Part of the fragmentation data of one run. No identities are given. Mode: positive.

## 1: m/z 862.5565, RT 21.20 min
| m/z | rel. int. |
|---|---|
| 102.055 | 40 |
| 124.037 | 54 |
| 134.982 | 427 |
| 184.074 | 56 |
| 236.029 | 999 |
| 604.540 | 41 |
| 649.516 | 107 |

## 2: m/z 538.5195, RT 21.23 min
| m/z | rel. int. |
|---|---|
| 254.248 | 74 |
| 282.279 | 999 |
| 283.286 | 115 |
| 300.288 | 145 |
| 310.310 | 40 |

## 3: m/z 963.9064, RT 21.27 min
| m/z | rel. int. |
|---|---|
| 100.113 | 355 |
| 117.139 | 48 |
| 364.356 | 220 |
| 381.384 | 999 |
| 645.629 | 776 |
| 662.540 | 52 |
| 663.543 | 73 |

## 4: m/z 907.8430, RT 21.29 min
| m/z | rel. int. |
|---|---|
| 307.311 | 431 |
| 308.295 | 999 |
| 325.321 | 433 |
| 589.567 | 295 |

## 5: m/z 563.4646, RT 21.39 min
| m/z | rel. int. |
|---|---|
| 155.850 | 20 |
| 281.294 | 24 |
| 282.278 | 251 |
| 285.241 | 25 |
| 307.312 | 24 |
| 308.294 | 191 |
| 325.320 | 26 |
| 346.994 | 23 |
| 563.460 | 999 |

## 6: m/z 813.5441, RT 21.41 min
| m/z | rel. int. |
|---|---|
| 86.097 | 90 |
| 125.000 | 43 |
| 134.982 | 250 |
| 184.073 | 999 |
| 185.077 | 60 |
| 236.029 | 499 |
| 237.033 | 75 |

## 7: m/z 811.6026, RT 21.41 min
| m/z | rel. int. |
|---|---|
| 86.097 | 127 |
| 125.000 | 46 |
| 146.982 | 144 |
| 184.073 | 999 |
| 606.551 | 40 |
| 628.535 | 86 |

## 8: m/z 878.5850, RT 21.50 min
| m/z | rel. int. |
|---|---|
| 86.097 | 219 |
| 88.076 | 40 |
| 95.086 | 39 |
| 146.982 | 999 |
| 184.073 | 38 |
| 252.003 | 198 |
| 467.250 | 38 |
| 605.551 | 282 |
| 627.531 | 733 |
| 751.525 | 435 |
| 810.598 | 357 |

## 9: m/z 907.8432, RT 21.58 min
| m/z | rel. int. |
|---|---|
| 307.311 | 419 |
| 308.294 | 999 |
| 325.321 | 410 |
| 589.566 | 308 |

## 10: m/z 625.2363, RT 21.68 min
| m/z | rel. int. |
|---|---|
| 239.095 | 34 |
| 307.311 | 351 |
| 308.294 | 999 |
| 325.321 | 406 |
| 589.566 | 181 |

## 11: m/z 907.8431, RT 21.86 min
| m/z | rel. int. |
|---|---|
| 307.310 | 395 |
| 308.294 | 999 |
| 325.321 | 421 |
| 589.566 | 337 |

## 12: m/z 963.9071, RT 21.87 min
| m/z | rel. int. |
|---|---|
| 100.112 | 290 |
| 117.139 | 41 |
| 364.357 | 235 |
| 381.384 | 999 |
| 645.629 | 738 |
| 662.538 | 75 |
| 663.544 | 89 |

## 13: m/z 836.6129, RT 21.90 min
| m/z | rel. int. |
|---|---|
| 81.071 | 49 |
| 86.097 | 427 |
| 92.111 | 80 |
| 95.086 | 46 |
| 134.981 | 60 |
| 146.982 | 999 |
| 160.990 | 45 |
| 167.136 | 40 |
| 184.073 | 239 |
| 201.976 | 44 |
| 206.019 | 53 |
| 467.253 | 48 |
| 478.319 | 47 |
| 536.829 | 48 |
| 631.565 | 209 |
| 653.534 | 646 |
| 727.837 | 56 |
| 777.553 | 195 |

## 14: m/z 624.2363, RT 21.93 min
| m/z | rel. int. |
|---|---|
| 91.058 | 180 |
| 167.055 | 373 |
| 221.085 | 107 |
| 225.043 | 710 |
| 239.095 | 999 |
| 295.103 | 113 |
| 299.061 | 387 |
| 306.279 | 101 |
| 307.312 | 168 |
| 308.293 | 498 |
| 309.298 | 231 |
| 323.305 | 277 |
| 324.288 | 401 |
| 325.273 | 137 |
| 325.326 | 128 |
| 339.290 | 189 |
| 341.316 | 116 |
| 589.518 | 100 |

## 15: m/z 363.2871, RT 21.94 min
| m/z | rel. int. |
|---|---|
| 90.977 | 999 |
| 158.964 | 440 |
| 321.240 | 46 |
| 363.287 | 573 |

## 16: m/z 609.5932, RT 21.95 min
| m/z | rel. int. |
|---|---|
| 282.279 | 200 |
| 307.310 | 258 |
| 308.294 | 912 |
| 309.326 | 271 |
| 310.310 | 999 |
| 325.321 | 303 |
| 327.337 | 226 |
| 343.333 | 44 |
| 353.351 | 50 |
| 371.363 | 39 |
| 591.582 | 116 |

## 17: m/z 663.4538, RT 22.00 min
| m/z | rel. int. |
|---|---|
| 81.071 | 44 |
| 100.113 | 179 |
| 323.256 | 31 |
| 324.258 | 54 |
| 327.079 | 52 |
| 339.292 | 52 |
| 340.294 | 105 |
| 363.290 | 112 |
| 364.292 | 35 |
| 364.356 | 32 |
| 381.383 | 225 |
| 383.140 | 159 |
| 439.204 | 481 |
| 495.266 | 999 |
| 551.328 | 390 |
| 607.391 | 47 |
| 645.630 | 57 |
| 648.007 | 32 |

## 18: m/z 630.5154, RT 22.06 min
| m/z | rel. int. |
|---|---|
| 81.071 | 999 |
| 89.060 | 828 |
| 95.086 | 721 |
| 109.102 | 629 |
| 133.065 | 512 |
| 252.103 | 468 |
| 252.274 | 436 |
| 341.740 | 454 |
| 367.842 | 506 |

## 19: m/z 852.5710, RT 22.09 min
| m/z | rel. int. |
|---|---|
| 86.097 | 253 |
| 125.008 | 66 |
| 134.973 | 57 |
| 134.981 | 386 |
| 136.012 | 53 |
| 146.982 | 327 |
| 184.073 | 297 |
| 236.029 | 999 |
| 384.676 | 51 |
| 521.158 | 57 |
| 601.515 | 280 |
| 630.748 | 69 |
| 725.503 | 110 |

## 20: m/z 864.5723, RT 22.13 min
| m/z | rel. int. |
|---|---|
| 86.097 | 41 |
| 134.982 | 450 |
| 184.073 | 317 |
| 236.029 | 999 |
| 445.296 | 32 |
| 651.529 | 51 |

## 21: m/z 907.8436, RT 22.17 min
| m/z | rel. int. |
|---|---|
| 307.311 | 435 |
| 308.295 | 999 |
| 325.321 | 429 |
| 589.566 | 322 |

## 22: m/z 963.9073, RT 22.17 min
| m/z | rel. int. |
|---|---|
| 100.113 | 305 |
| 364.356 | 224 |
| 381.384 | 999 |
| 645.629 | 788 |
| 662.540 | 53 |
| 663.546 | 90 |

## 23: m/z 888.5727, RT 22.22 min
| m/z | rel. int. |
|---|---|
| 95.086 | 37 |
| 116.146 | 34 |
| 124.037 | 34 |
| 134.982 | 487 |
| 226.950 | 34 |
| 236.029 | 999 |
| 630.549 | 42 |
| 675.531 | 135 |

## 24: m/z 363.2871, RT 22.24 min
| m/z | rel. int. |
|---|---|
| 89.060 | 34 |
| 90.977 | 999 |
| 158.964 | 435 |
| 226.951 | 41 |
| 363.287 | 613 |

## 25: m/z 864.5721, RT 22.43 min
| m/z | rel. int. |
|---|---|
| 134.982 | 484 |
| 184.073 | 122 |
| 236.029 | 999 |
| 629.554 | 30 |
| 651.532 | 89 |

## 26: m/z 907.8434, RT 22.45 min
| m/z | rel. int. |
|---|---|
| 307.311 | 418 |
| 308.295 | 999 |
| 325.321 | 411 |
| 589.567 | 271 |

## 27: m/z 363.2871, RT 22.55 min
| m/z | rel. int. |
|---|---|
| 89.060 | 38 |
| 90.977 | 999 |
| 158.964 | 428 |
| 226.951 | 47 |
| 321.240 | 45 |
| 363.287 | 625 |

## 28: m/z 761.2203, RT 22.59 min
| m/z | rel. int. |
|---|---|
| 86.097 | 74 |
| 91.058 | 105 |
| 125.000 | 54 |
| 167.055 | 95 |
| 184.073 | 999 |
| 185.078 | 54 |
| 216.922 | 54 |
| 225.043 | 41 |
| 226.952 | 71 |
| 239.095 | 65 |
| 299.062 | 108 |
| 300.063 | 108 |
| 301.059 | 112 |
| 302.060 | 44 |
| 359.028 | 54 |
| 360.029 | 62 |
| 361.027 | 40 |
| 362.026 | 44 |

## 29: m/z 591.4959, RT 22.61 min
| m/z | rel. int. |
|---|---|
| 89.060 | 20 |
| 133.086 | 19 |
| 281.749 | 16 |
| 292.236 | 16 |
| 307.309 | 91 |
| 308.294 | 519 |
| 309.325 | 93 |
| 310.310 | 448 |
| 313.276 | 28 |
| 325.322 | 86 |
| 327.334 | 64 |
| 591.494 | 999 |

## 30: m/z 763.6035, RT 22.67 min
| m/z | rel. int. |
|---|---|
| 86.097 | 108 |
| 91.058 | 33 |
| 125.000 | 64 |
| 167.055 | 33 |
| 184.073 | 999 |
| 185.077 | 145 |
| 301.060 | 45 |

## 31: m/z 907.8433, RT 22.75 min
| m/z | rel. int. |
|---|---|
| 307.311 | 450 |
| 308.295 | 999 |
| 325.321 | 476 |
| 589.566 | 332 |

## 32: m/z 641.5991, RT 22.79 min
| m/z | rel. int. |
|---|---|
| 95.086 | 47 |
| 105.070 | 999 |
| 122.096 | 90 |
| 306.279 | 54 |
| 307.310 | 65 |
| 308.295 | 225 |
| 323.306 | 83 |
| 324.289 | 101 |
| 325.320 | 65 |
| 358.310 | 798 |
| 386.341 | 817 |

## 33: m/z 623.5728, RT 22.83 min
| m/z | rel. int. |
|---|---|
| 305.295 | 31 |
| 306.279 | 175 |
| 307.310 | 269 |
| 308.295 | 999 |
| 310.309 | 39 |
| 323.306 | 461 |
| 324.289 | 757 |
| 324.324 | 54 |
| 325.321 | 297 |
| 341.316 | 237 |
| 587.550 | 94 |
| 605.559 | 170 |

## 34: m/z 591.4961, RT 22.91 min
| m/z | rel. int. |
|---|---|
| 89.060 | 16 |
| 133.086 | 14 |
| 307.310 | 73 |
| 308.295 | 337 |
| 309.327 | 76 |
| 310.276 | 14 |
| 310.310 | 330 |
| 313.274 | 61 |
| 325.320 | 67 |
| 327.336 | 47 |
| 335.255 | 17 |
| 582.963 | 11 |
| 591.494 | 999 |

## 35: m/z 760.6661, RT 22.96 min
| m/z | rel. int. |
|---|---|
| 86.097 | 90 |
| 91.058 | 154 |
| 116.968 | 62 |
| 167.055 | 161 |
| 168.056 | 48 |
| 184.073 | 999 |
| 195.036 | 55 |
| 216.923 | 93 |
| 225.042 | 67 |
| 226.951 | 115 |
| 239.094 | 93 |
| 299.061 | 225 |
| 300.062 | 135 |
| 301.060 | 164 |
| 359.029 | 99 |
| 360.029 | 83 |
| 361.025 | 118 |
| 384.325 | 58 |

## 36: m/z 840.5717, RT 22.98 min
| m/z | rel. int. |
|---|---|
| 124.037 | 34 |
| 134.982 | 470 |
| 184.073 | 445 |
| 226.952 | 36 |
| 236.029 | 999 |
| 605.545 | 30 |
| 627.529 | 38 |

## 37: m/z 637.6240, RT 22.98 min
| m/z | rel. int. |
|---|---|
| 92.104 | 54 |
| 100.113 | 344 |
| 117.138 | 35 |
| 276.227 | 36 |
| 307.311 | 271 |
| 308.294 | 777 |
| 310.311 | 327 |
| 325.322 | 286 |
| 336.325 | 148 |
| 337.357 | 177 |
| 338.341 | 999 |
| 339.289 | 124 |
| 353.352 | 45 |
| 354.335 | 46 |
| 355.368 | 622 |
| 364.356 | 113 |
| 381.384 | 532 |
| 619.612 | 483 |

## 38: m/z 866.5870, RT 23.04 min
| m/z | rel. int. |
|---|---|
| 124.037 | 55 |
| 134.982 | 486 |
| 184.073 | 175 |
| 236.029 | 999 |

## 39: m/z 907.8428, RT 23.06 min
| m/z | rel. int. |
|---|---|
| 307.310 | 391 |
| 308.294 | 999 |
| 325.321 | 424 |
| 589.566 | 315 |

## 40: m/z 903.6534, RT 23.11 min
| m/z | rel. int. |
|---|---|
| 86.097 | 168 |
| 146.982 | 154 |
| 612.602 | 52 |
| 652.600 | 999 |
| 776.461 | 38 |
| 776.593 | 674 |
| 835.663 | 133 |

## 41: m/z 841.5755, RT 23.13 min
| m/z | rel. int. |
|---|---|
| 134.982 | 487 |
| 184.074 | 372 |
| 236.029 | 999 |
| 237.032 | 130 |
| 606.548 | 32 |

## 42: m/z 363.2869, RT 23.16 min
| m/z | rel. int. |
|---|---|
| 90.977 | 999 |
| 158.964 | 412 |
| 226.951 | 47 |
| 321.240 | 35 |
| 363.286 | 556 |

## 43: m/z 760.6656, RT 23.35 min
| m/z | rel. int. |
|---|---|
| 86.097 | 96 |
| 90.977 | 50 |
| 91.058 | 59 |
| 116.968 | 59 |
| 125.000 | 46 |
| 158.964 | 65 |
| 167.055 | 75 |
| 184.073 | 999 |
| 195.036 | 81 |
| 216.922 | 129 |
| 226.951 | 164 |
| 299.062 | 106 |
| 300.060 | 47 |
| 301.061 | 45 |
| 359.026 | 43 |
| 361.026 | 48 |
| 384.325 | 70 |
| 401.352 | 49 |

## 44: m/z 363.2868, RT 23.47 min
| m/z | rel. int. |
|---|---|
| 89.060 | 30 |
| 90.977 | 999 |
| 158.964 | 431 |
| 226.951 | 45 |
| 321.240 | 32 |
| 363.287 | 572 |

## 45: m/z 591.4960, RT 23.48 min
| m/z | rel. int. |
|---|---|
| 165.161 | 14 |
| 307.310 | 122 |
| 308.294 | 390 |
| 309.326 | 120 |
| 310.310 | 439 |
| 313.274 | 45 |
| 325.321 | 79 |
| 327.336 | 55 |
| 591.494 | 999 |

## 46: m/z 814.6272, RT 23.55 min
| m/z | rel. int. |
|---|---|
| 86.097 | 87 |
| 125.000 | 48 |
| 184.073 | 999 |
| 185.077 | 114 |
| 546.387 | 33 |
| 814.625 | 110 |

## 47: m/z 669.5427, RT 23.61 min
| m/z | rel. int. |
|---|---|
| 105.070 | 658 |
| 122.096 | 35 |
| 386.342 | 999 |

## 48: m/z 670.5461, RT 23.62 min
| m/z | rel. int. |
|---|---|
| 92.112 | 62 |
| 105.070 | 999 |
| 106.073 | 199 |
| 122.077 | 47 |
| 133.069 | 43 |
| 194.936 | 57 |
| 202.192 | 63 |
| 262.922 | 114 |
| 302.802 | 46 |
| 307.310 | 64 |
| 308.294 | 297 |
| 322.996 | 54 |
| 386.341 | 643 |
| 387.345 | 933 |
| 400.704 | 53 |
| 530.867 | 55 |
| 589.568 | 72 |
| 646.329 | 55 |

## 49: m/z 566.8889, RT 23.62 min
| m/z | rel. int. |
|---|---|
| 90.977 | 33 |
| 158.964 | 37 |
| 226.951 | 62 |
| 282.279 | 999 |
| 283.287 | 77 |
| 300.289 | 184 |
| 310.310 | 637 |
| 311.318 | 61 |
| 328.320 | 102 |

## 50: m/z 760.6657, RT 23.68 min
| m/z | rel. int. |
|---|---|
| 86.097 | 62 |
| 90.977 | 59 |
| 116.968 | 323 |
| 125.000 | 30 |
| 158.964 | 69 |
| 184.073 | 999 |
| 195.036 | 386 |
| 216.923 | 106 |
| 226.951 | 178 |
| 239.095 | 52 |
| 299.060 | 82 |
| 301.058 | 34 |
| 352.896 | 32 |
| 359.027 | 33 |
| 384.323 | 87 |
| 401.351 | 59 |

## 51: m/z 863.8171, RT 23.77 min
| m/z | rel. int. |
|---|---|
| 281.295 | 391 |
| 282.279 | 971 |
| 299.305 | 345 |
| 307.310 | 377 |
| 308.295 | 999 |
| 325.321 | 314 |
| 563.552 | 281 |

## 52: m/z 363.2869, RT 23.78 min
| m/z | rel. int. |
|---|---|
| 90.977 | 999 |
| 158.964 | 434 |
| 226.951 | 57 |
| 321.240 | 36 |
| 363.287 | 551 |

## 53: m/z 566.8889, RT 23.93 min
| m/z | rel. int. |
|---|---|
| 158.964 | 35 |
| 226.951 | 50 |
| 282.279 | 999 |
| 283.287 | 64 |
| 300.289 | 166 |
| 310.310 | 924 |
| 311.313 | 49 |
| 328.320 | 145 |

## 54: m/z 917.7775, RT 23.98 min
| m/z | rel. int. |
|---|---|
| 323.257 | 73 |
| 339.291 | 29 |
| 442.864 | 21 |
| 582.961 | 22 |
| 586.531 | 19 |
| 617.512 | 209 |
| 626.174 | 19 |
| 657.957 | 17 |
| 661.537 | 131 |
| 908.274 | 20 |
| 917.776 | 999 |

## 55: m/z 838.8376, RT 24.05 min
| m/z | rel. int. |
|---|---|
| 90.977 | 150 |
| 92.105 | 38 |
| 146.982 | 36 |
| 158.964 | 297 |
| 226.951 | 999 |
| 362.925 | 190 |
| 655.617 | 36 |

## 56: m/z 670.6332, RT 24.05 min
| m/z | rel. int. |
|---|---|
| 105.070 | 777 |
| 106.074 | 129 |
| 122.097 | 36 |
| 262.922 | 114 |
| 307.310 | 40 |
| 308.294 | 119 |
| 325.320 | 90 |
| 386.341 | 658 |
| 387.345 | 999 |

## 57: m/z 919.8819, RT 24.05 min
| m/z | rel. int. |
|---|---|
| 100.113 | 369 |
| 364.357 | 188 |
| 381.384 | 999 |
| 645.629 | 555 |

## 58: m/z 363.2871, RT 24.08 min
| m/z | rel. int. |
|---|---|
| 90.977 | 999 |
| 158.964 | 448 |
| 226.952 | 50 |
| 363.287 | 587 |

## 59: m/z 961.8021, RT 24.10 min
| m/z | rel. int. |
|---|---|
| 323.257 | 59 |
| 339.287 | 44 |
| 661.540 | 397 |
| 705.590 | 999 |

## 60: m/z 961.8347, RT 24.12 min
| m/z | rel. int. |
|---|---|
| 323.255 | 54 |
| 339.291 | 40 |
| 661.539 | 424 |
| 705.590 | 999 |

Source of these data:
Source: Homo sapiens
Instrument: Exactive (Thermo Scientific)
Study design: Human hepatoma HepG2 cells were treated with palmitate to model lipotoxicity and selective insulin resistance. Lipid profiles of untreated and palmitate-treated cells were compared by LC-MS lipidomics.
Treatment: untreated control
Extract: chloroform/methanol
Strain: HepG2
Material: hepatoma cells
Project: MetaboLights MTBLS582 - GNPS Global Analyses of Selective Insulin Resistance in Hepatocytes due to Palmitate Lipotoxicity
